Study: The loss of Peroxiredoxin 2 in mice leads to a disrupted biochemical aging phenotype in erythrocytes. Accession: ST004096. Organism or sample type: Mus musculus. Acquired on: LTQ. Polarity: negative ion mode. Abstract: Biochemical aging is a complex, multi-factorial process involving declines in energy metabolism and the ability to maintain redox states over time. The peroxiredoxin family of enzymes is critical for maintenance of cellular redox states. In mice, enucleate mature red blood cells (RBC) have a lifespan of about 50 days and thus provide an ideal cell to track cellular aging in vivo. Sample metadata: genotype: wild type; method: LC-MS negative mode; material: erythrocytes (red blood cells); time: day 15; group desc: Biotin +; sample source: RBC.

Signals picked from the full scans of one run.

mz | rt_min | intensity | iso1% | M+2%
250.3 | 2.21 | 1.1e3 | - | -
215.1 | 2.22 | 2.7e3 | - | -
179.1 | 2.23 | 6.7e3 | - | -
144.3 | 2.23 | 3.5e3 | - | -
417.3 | 2.23 | 2.3e3 | 41 | -
381.2 | 2.23 | 2.2e3 | 12 | 18
246.9 | 2.24 | 1.3e3 | - | -
251.0 | 2.24 | 1.7e3 | - | -
292.1 | 2.24 | 1.1e3 | - | -
784.2 | 2.25 | 2.2e3 | 40 | 14
192.2 | 2.25 | 1.1e3 | - | -
191.2 | 2.26 | 4.4e3 | - | -
156.3 | 2.26 | 1.7e3 | - | -
334.6 | 2.26 | 1.0e3 | - | -
235.1 | 2.26 | 1.0e3 | - | -
242.3 | 2.27 | 1.3e3 | - | -
266.7 | 2.28 | 1.2e3 | - | -
312.3 | 2.28 | 1.1e3 | - | -
258.9 | 2.28 | 9.9e2 | - | -
329.5 | 2.31 | 1.1e3 | - | -
417.2 | 2.31 | 1.5e3 | - | -
226.2 | 2.32 | 1.1e3 | - | -
196.1 | 2.33 | 1.5e3 | - | -
391.1 | 2.34 | 3.2e3 | 28 | -
328.5 | 2.34 | 1.6e3 | - | -
246.9 | 2.35 | 1.9e3 | - | -
383.3 | 2.36 | 2.8e3 | 19 | -
312.6 | 2.36 | 1.4e3 | - | -
314.8 | 2.36 | 9.8e2 | - | -
328.9 | 2.37 | 1.0e3 | - | -
250.6 | 2.37 | 2.3e3 | - | -
144.2 | 2.38 | 2.3e3 | - | -
484.9 | 2.38 | 1.5e3 | 28 | -
373.1 | 2.38 | 1.1e3 | - | -
224.1 | 2.39 | 9.7e2 | - | -
228.3 | 2.40 | 3.0e3 | - | -
260.8 | 2.40 | 9.3e2 | - | -
174.1 | 2.41 | 1.2e3 | - | -
315.9 | 2.41 | 1.1e3 | - | -
328.4 | 2.42 | 1.4e3 | - | -
